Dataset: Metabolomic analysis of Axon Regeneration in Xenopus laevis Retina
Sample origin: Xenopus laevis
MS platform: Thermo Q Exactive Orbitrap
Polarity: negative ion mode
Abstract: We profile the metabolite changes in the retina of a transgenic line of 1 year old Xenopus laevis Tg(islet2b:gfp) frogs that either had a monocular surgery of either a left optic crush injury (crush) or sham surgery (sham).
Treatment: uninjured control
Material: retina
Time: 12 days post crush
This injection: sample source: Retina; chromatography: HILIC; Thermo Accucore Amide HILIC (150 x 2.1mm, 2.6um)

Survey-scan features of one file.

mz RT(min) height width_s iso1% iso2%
248.9605 11.41 8.5e3 5 - -
421.2270 11.41 8.2e3 4 - -
128.9585 11.41 6.3e3 4 - -
166.8323 11.41 4.2e3 7 - -
262.9762 11.41 3.9e3 12 - -
92.9268 11.41 3.5e3 8 - -
105.0181 11.46 3.6e4 3 - -
132.8668 11.54 4.7e4 9 - -
134.8639 11.54 3.1e4 7 - -
208.9341 11.54 1.2e4 5 - -
188.9711 11.54 1.2e4 5 - -
102.9555 11.54 4.9e3 4 - -
158.8459 11.56 1.7e4 6 - -
127.0002 11.56 1.3e4 5 - -
187.8604 11.56 7.7e3 6 - -
105.0181 11.58 4.1e4 6 - -
180.9724 11.58 2.3e4 5 - -
170.8701 11.58 2.1e4 12 - -
82.9706 11.58 1.8e4 4 - -
119.0339 11.58 1.8e4 6 - -
248.9605 11.58 1.2e4 7 - -
218.0931 11.58 8.9e3 5 - -
128.9585 11.58 7.6e3 4 - -
92.9268 11.58 5.4e3 9 - -
158.9902 11.58 4.4e3 5 - -
189.8575 11.58 4.3e3 6 - -
205.8392 11.58 3.5e3 5 - -
80.9736 11.65 3.2e4 5 - -
105.0181 11.65 2.2e4 5 - -
82.9706 11.65 1.1e4 5 - -
195.8103 11.68 7.3e4 12 - -
132.8668 11.68 6.9e4 3 - -
134.8639 11.68 4.3e4 4 - -
82.9528 11.68 3.3e4 6 - -
158.8459 11.68 3.1e4 4 - -
134.8650 11.68 2.7e4 4 - -
187.8604 11.68 2.3e4 4 - -
170.8701 11.68 2.3e4 4 - -
190.9279 11.68 2.2e4 4 - -
136.8621 11.68 1.9e4 4 - -
166.8324 11.68 1.7e4 5 - -
119.0339 11.68 1.7e4 4 - -
127.0002 11.68 1.6e4 4 - -
189.8575 11.68 1.6e4 4 - -
174.9554 11.68 1.5e4 4 - -
204.9436 11.68 1.4e4 4 - -
172.8671 11.68 1.4e4 4 - -
248.9605 11.68 1.0e4 4 - -
184.8859 11.68 9.0e3 5 - -
208.9342 11.68 7.7e3 5 - -
136.8609 11.68 7.5e3 4 - -
128.9585 11.68 6.6e3 5 - -
194.9882 11.68 6.4e3 4 - -
170.9435 11.68 5.9e3 5 - -
258.9161 11.68 5.1e3 5 - -
255.8221 11.68 5.0e3 4 - -
158.9777 11.68 4.8e3 27 - -
257.8193 11.68 4.4e3 4 - -
421.2270 11.68 3.8e3 4 - -
238.9315 11.68 3.5e3 6 - -
330.9638 11.68 3.2e3 4 - -
129.9747 11.68 3.1e3 5 - -
94.9238 11.68 3.1e3 9 - -
157.8716 11.68 3.0e3 6 - -
80.9736 11.70 3.0e4 4 - -
105.0181 11.70 2.9e4 3 - -
193.8150 11.77 5.3e3 14 - -
84.9499 11.79 1.3e4 16 - -
92.0058 11.79 8.6e3 4 - -
286.0810 11.79 6.2e3 23 - -
102.9556 11.79 5.3e3 7 - -
134.8639 11.84 6.5e4 4 - -
187.8604 11.84 5.7e4 5 - -
134.8650 11.84 4.0e4 4 - -
189.8575 11.84 3.1e4 5 - -
136.8621 11.84 2.7e4 5 - -
180.9724 11.84 2.0e4 5 - -
193.8150 11.84 1.3e4 9 - -
180.8990 11.84 1.2e4 9 - -
255.8222 11.84 1.1e4 4 - -
160.8407 11.84 1.0e4 5 - -
136.8609 11.84 9.3e3 5 - -
248.9605 11.84 9.1e3 7 - -
155.8733 11.84 8.4e3 5 - -
257.8193 11.84 7.6e3 6 - -
126.8800 11.84 5.5e3 8 - -
138.8592 11.84 5.3e3 7 - -
129.9747 11.84 4.9e3 7 - -
191.8546 11.84 4.8e3 8 - -
135.9700 11.84 4.5e3 5 - -
140.9851 11.84 4.3e3 8 - -
316.9482 11.84 3.6e3 6 - -
259.8164 11.84 3.5e3 7 - -
160.9534 11.84 3.0e3 8 - -
242.9435 11.84 2.9e3 10 - -
128.9585 11.86 7.2e3 8 - -
82.9528 11.88 6.9e4 10 - -
80.9736 11.88 4.4e4 4 - -
105.0182 11.88 3.7e4 4 - -
190.9279 11.88 3.6e4 6 - -
170.8701 11.88 3.1e4 12 - -
127.0002 11.88 1.6e4 6 - -
174.9554 11.88 1.5e4 4 - -
92.0058 11.88 1.1e4 6 - -
258.9160 11.88 5.7e3 9 - -
92.9268 11.88 4.0e3 8 - -
94.9238 11.88 3.1e3 8 - -
158.9901 11.93 5.2e3 5 - -
212.9788 11.95 6.7e3 21 - -
80.9735 11.98 1.8e4 3 - -
84.9499 12.00 4.9e4 6 - -
187.8604 12.00 4.6e4 4 - -
136.8621 12.00 3.4e4 4 - -
82.9706 12.00 3.2e4 5 - -
189.8575 12.00 3.0e4 6 - -
119.0339 12.00 2.1e4 12 - -
127.0002 12.00 2.1e4 4 - -
134.8935 12.00 1.7e4 5 - -
136.8609 12.00 1.4e4 9 - -
135.9700 12.00 1.2e4 15 - -
248.9605 12.00 1.1e4 5 - -
107.9926 12.00 1.0e4 3 - -
257.8192 12.00 9.7e3 4 - -
155.8733 12.00 9.6e3 4 - -
258.9162 12.00 6.6e3 5 - -
167.9310 12.00 3.2e3 5 - -
156.0557 12.02 4.7e3 4 - -
214.1345 12.03 3.3e4 5 - -
107.9926 12.03 9.2e3 5 - -
186.1030 12.07 3.5e4 7 - -
200.1188 12.07 3.0e4 7 - -
193.8150 12.07 2.6e4 10 - -
344.9792 12.07 2.0e4 57 - -
173.0843 12.07 1.7e4 6 9 -
172.0833 12.07 1.2e4 10 - -
386.0748 12.07 9.9e3 59 - -
206.0124 12.07 9.7e3 59 - -
115.9195 12.07 4.4e3 7 - -
190.8939 12.07 4.3e3 9 - -
158.9902 12.09 3.7e4 7 - -
144.9909 12.09 1.3e4 12 - -
198.8079 12.09 1.2e4 12 - -
168.9886 12.09 1.1e4 12 - -
196.8108 12.09 9.4e3 12 - -
134.8936 12.10 2.1e4 14 - -
188.8969 12.10 7.9e3 39 - -
150.8885 12.10 3.7e3 12 - -
107.9927 12.12 9.5e3 4 - -
182.9879 12.17 1.0e4 13 - -
132.8668 12.17 8.1e3 10 - -
300.0313 12.17 3.0e3 51 - -
212.9788 12.19 6.0e4 26 - -
186.1030 12.19 3.6e4 9 - -
200.1188 12.19 3.4e4 14 - -
193.8150 12.19 3.3e4 8 - -
173.0843 12.19 1.7e4 13 - -
128.9319 12.19 1.2e4 16 - -
172.0838 12.19 1.1e4 16 - -
156.0558 12.19 7.0e3 10 - -
150.8883 12.19 4.3e3 6 - -
118.0036 12.19 3.8e3 7 - -
162.8380 12.23 1.5e4 3 - -
136.8907 12.24 9.9e3 6 - -
594.3223 12.24 7.1e3 55 - -
277.1307 12.24 4.1e3 19 - -
121.0032 12.24 3.9e3 10 - -
179.8410 12.24 3.2e3 8 - -
119.0339 12.26 4.9e4 3 - -
190.9279 12.26 3.6e4 4 - -
136.8621 12.26 3.4e4 3 - -
204.9437 12.26 3.4e4 5 - -
107.9927 12.26 2.9e4 4 - -
94.9893 12.26 2.9e4 4 - -
180.9724 12.26 2.9e4 3 - -
128.9586 12.26 2.6e4 4 - -
158.8459 12.26 2.6e4 5 - -
170.8701 12.26 2.3e4 6 - -
172.8672 12.26 1.8e4 5 - -
127.0002 12.26 1.6e4 3 - -
166.8324 12.26 1.5e4 5 - -
96.9864 12.26 1.2e4 4 - -
136.8610 12.26 1.1e4 4 - -
174.9554 12.26 1.1e4 5 - -
161.8417 12.26 1.1e4 5 - -
155.8733 12.26 9.9e3 6 - -
248.9606 12.26 9.6e3 3 - -
135.9700 12.26 9.0e3 7 - -
105.9593 12.26 8.5e3 10 - -
255.8222 12.26 8.4e3 4 - -
170.9435 12.26 6.9e3 6 - -
130.9556 12.26 6.7e3 4 - -
129.9748 12.26 5.7e3 4 - -
137.0082 12.26 5.6e3 5 - -
88.0027 12.26 4.9e3 5 - -
258.9162 12.26 4.4e3 4 - -
75.0075 12.26 4.0e3 7 - -
142.8957 12.26 3.4e3 7 - -
209.0039 12.26 3.1e3 18 - -
422.2303 12.30 5.4e3 48 - -
173.0843 12.38 2.0e4 5 13 -
438.2434 12.38 5.2e3 32 - -
201.8015 12.40 7.0e4 57 - -
84.9499 12.40 5.4e4 6 - -
214.1346 12.40 4.6e4 19 17 -
200.1188 12.40 3.9e4 19 - -
391.1891 12.40 9.7e3 55 - -
362.9699 12.40 8.9e3 37 - -
260.1405 12.40 8.4e3 35 - -
336.0780 12.40 5.7e3 25 - -
153.9912 12.40 5.5e3 35 - -
345.1835 12.40 5.1e3 45 - -
134.8936 12.42 3.7e4 7 - -
136.8907 12.42 1.1e4 13 - -
162.9020 12.42 7.5e3 38 - -
80.9729 12.42 5.5e3 5 - -
498.2799 12.42 5.4e3 29 - -
168.9118 12.42 4.8e3 16 - -
107.9927 12.43 1.7e4 12 - -
132.8668 12.43 1.5e4 10 - -
173.0843 12.45 2.5e4 25 - -
311.1688 12.45 8.1e3 55 - -
230.0071 12.45 3.9e3 32 - -
512.2953 12.45 3.1e3 27 - -
172.0837 12.47 1.1e4 6 - -
213.9822 12.47 3.2e3 55 - -
145.0496 12.50 3.6e3 19 - -
158.9902 12.52 5.2e4 34 5 -
244.9853 12.52 3.3e4 57 - -
134.8936 12.52 3.3e4 5 - -
193.8150 12.52 3.1e4 19 - -
144.9909 12.52 2.0e4 28 - -
126.9348 12.52 1.9e4 57 - -
421.2269 12.52 1.7e4 57 - -
194.9881 12.52 1.3e4 35 - -
128.9319 12.52 1.3e4 28 - -
168.9886 12.52 1.3e4 39 - -
178.9766 12.52 1.2e4 36 - -
68.9944 12.52 1.2e4 35 - -
182.9879 12.52 1.2e4 21 - -
325.1844 12.52 1.1e4 57 - -
287.0844 12.52 1.1e4 37 - -
312.9731 12.52 1.0e4 58 - -
294.9823 12.52 1.0e4 58 - -
156.0558 12.52 8.2e3 14 - -
224.0771 12.52 4.1e3 35 - -
180.9887 12.52 3.0e3 52 - -
212.9787 12.54 6.3e4 7 - -
107.9927 12.54 2.8e4 5 - -
150.8886 12.54 5.4e3 17 - -
167.8358 12.54 3.4e3 14 - -
182.0219 12.54 3.0e3 37 - -
138.0186 12.54 2.9e3 19 - -
92.0058 12.56 6.8e4 7 - -
134.8638 12.56 6.3e4 4 - -
119.0339 12.56 4.7e4 5 - -
134.8649 12.56 4.6e4 4 - -
94.9893 12.56 2.9e4 5 - -
102.9556 12.56 2.1e4 6 - -
128.9585 12.56 2.0e4 4 - -
248.9604 12.56 1.3e4 13 - -
96.9863 12.56 9.1e3 6 - -
105.9592 12.56 7.2e3 14 - -
137.0081 12.56 6.9e3 6 - -
382.1636 12.56 5.2e3 40 - -
130.9556 12.56 4.8e3 5 - -
107.0225 12.56 3.4e3 4 - -
89.0231 12.57 4.1e3 9 - -
136.8621 12.59 5.2e4 5 - -
189.8575 12.59 5.0e4 6 - -
158.8459 12.59 4.4e4 5 - -
204.9437 12.59 4.0e4 6 - -
180.9724 12.59 2.9e4 4 - -
219.8550 12.59 2.7e4 14 - -
127.0002 12.59 2.6e4 5 - -
166.8324 12.59 2.4e4 7 - -
136.8609 12.59 1.8e4 5 - -
194.9881 12.59 1.4e4 19 - -
257.8192 12.59 1.3e4 5 - -
148.0064 12.59 1.2e4 40 - -
236.0958 12.59 9.9e3 36 - -
265.1480 12.59 8.0e3 35 - -
223.8491 12.59 7.3e3 15 - -
258.9163 12.59 6.5e3 7 - -
135.0748 12.59 5.6e3 44 - -
231.0708 12.59 5.1e3 31 - -
177.8440 12.59 4.9e3 15 - -
110.9988 12.59 4.8e3 55 - -
172.9405 12.59 4.7e3 7 - -
123.9010 12.59 4.2e3 6 - -
259.8162 12.59 3.7e3 12 - -
142.8957 12.59 3.7e3 17 - -
179.8410 12.59 3.2e3 7 - -
157.8621 12.59 2.9e3 8 - -
134.8936 12.61 3.9e4 4 - -
162.9815 12.61 3.6e4 50 5 -
228.9938 12.61 2.5e4 37 - -
113.9878 12.61 1.5e4 46 - -
144.9225 12.61 1.5e4 40 - -
250.1116 12.61 1.3e4 35 - -
262.9761 12.61 1.1e4 55 - -
256.9194 12.61 5.4e3 36 - -
258.9847 12.61 5.3e3 29 - -
150.8883 12.61 5.0e3 7 - -
284.0809 12.61 4.8e3 28 - -
248.9732 12.61 4.7e3 32 - -
252.1087 12.61 4.0e3 31 - -
484.2642 12.61 3.9e3 45 - -
238.0929 12.61 3.9e3 16 - -
88.9868 12.61 3.6e3 27 - -
169.8329 12.61 3.3e3 27 - -
172.8417 12.61 3.3e3 25 - -
211.9729 12.61 3.0e3 12 - -
155.8733 12.63 9.6e3 8 - -
439.6842 12.63 3.1e3 13 - -
203.7986 12.66 6.5e3 49 - -
134.8638 12.68 6.6e4 4 - -
212.9788 12.68 6.0e4 13 - -
214.1346 12.68 5.3e4 24 - -
158.9902 12.68 5.2e4 6 - -
258.0466 12.68 5.0e4 58 12 -
186.1030 12.68 4.6e4 29 - -
187.8604 12.68 4.3e4 4 - -
119.0338 12.68 4.1e4 4 - -
134.8936 12.68 3.6e4 4 - -
158.8458 12.68 3.2e4 4 - -
94.9893 12.68 2.5e4 4 - -
128.9585 12.68 2.5e4 4 - -
107.9927 12.68 2.4e4 15 - -
144.9908 12.68 2.2e4 17 - -
221.8521 12.68 2.1e4 5 - -
180.9724 12.68 2.1e4 4 - -
381.1602 12.68 1.9e4 35 - -
127.0002 12.68 1.8e4 4 - -
207.8363 12.68 1.7e4 15 - -
257.0529 12.68 1.5e4 37 - -
236.0868 12.68 1.2e4 58 - -
96.9863 12.68 9.7e3 4 - -
255.8221 12.68 9.0e3 4 - -
232.1089 12.68 8.6e3 59 - -
135.9700 12.68 8.0e3 15 - -
246.1247 12.68 7.3e3 25 - -
156.0558 12.68 7.2e3 17 - -
298.0965 12.68 6.8e3 31 - -
105.9592 12.68 6.5e3 18 - -
209.8333 12.68 6.2e3 4 - -
130.9556 12.68 5.4e3 5 - -
209.0613 12.68 5.2e3 31 - -
135.8937 12.68 4.5e3 30 - -
75.0074 12.68 4.1e3 6 - -
114.9887 12.68 4.1e3 5 - -
167.8359 12.68 3.8e3 17 - -
179.8411 12.68 3.3e3 7 - -
182.9879 12.70 1.6e4 18 - -
172.0833 12.70 1.6e4 26 - -
172.0903 12.70 1.1e4 17 - -
383.1573 12.70 7.4e3 34 - -
172.0921 12.70 6.9e3 15 - -
201.1222 12.70 6.8e3 34 - -
418.0810 12.70 5.2e3 19 - -
423.2072 12.70 3.7e3 12 - -
197.8126 12.70 3.5e3 10 - -
208.9875 12.70 3.4e3 16 - -
173.0936 12.70 3.2e3 35 - -
174.8388 12.77 3.9e3 30 - -
293.0894 12.77 3.0e3 29 - -
200.1188 12.78 3.9e4 10 - -
186.1030 12.78 3.8e4 10 14 -
136.8907 12.78 1.1e4 14 - -
172.0839 12.78 1.1e4 8 - -
172.0838 12.80 1.2e4 26 - -
117.0182 12.80 7.7e3 55 - -
150.8886 12.80 7.6e3 15 - -
84.9499 12.85 5.9e4 8 - -
158.9902 12.85 5.4e4 10 - -
119.0339 12.85 4.8e4 4 - -
134.8638 12.85 4.4e4 4 - -
200.1188 12.85 3.3e4 7 - -
134.8650 12.85 3.0e4 4 - -
187.8604 12.85 2.4e4 6 - -
180.9724 12.85 2.1e4 4 - -
158.8458 12.85 2.0e4 4 - -
136.8621 12.85 1.9e4 4 - -
107.9927 12.85 1.9e4 5 - -
127.0002 12.85 1.8e4 4 - -
128.9586 12.85 1.5e4 4 - -
204.9437 12.85 1.4e4 13 - -
222.0800 12.85 1.2e4 37 - -
248.9604 12.85 1.1e4 5 - -
255.8221 12.85 8.8e3 4 - -
136.8609 12.85 8.7e3 4 - -
92.9268 12.85 8.1e3 10 - -
194.9147 12.85 7.3e3 7 - -
172.8671 12.85 7.2e3 6 - -
257.8192 12.85 6.5e3 5 - -
137.0081 12.85 5.9e3 4 - -
129.9747 12.85 5.5e3 7 - -
134.8936 12.87 6.8e4 13 - -
136.8906 12.87 2.1e4 4 - -
182.9880 12.87 1.4e4 4 - -
116.9274 12.87 7.3e3 19 - -
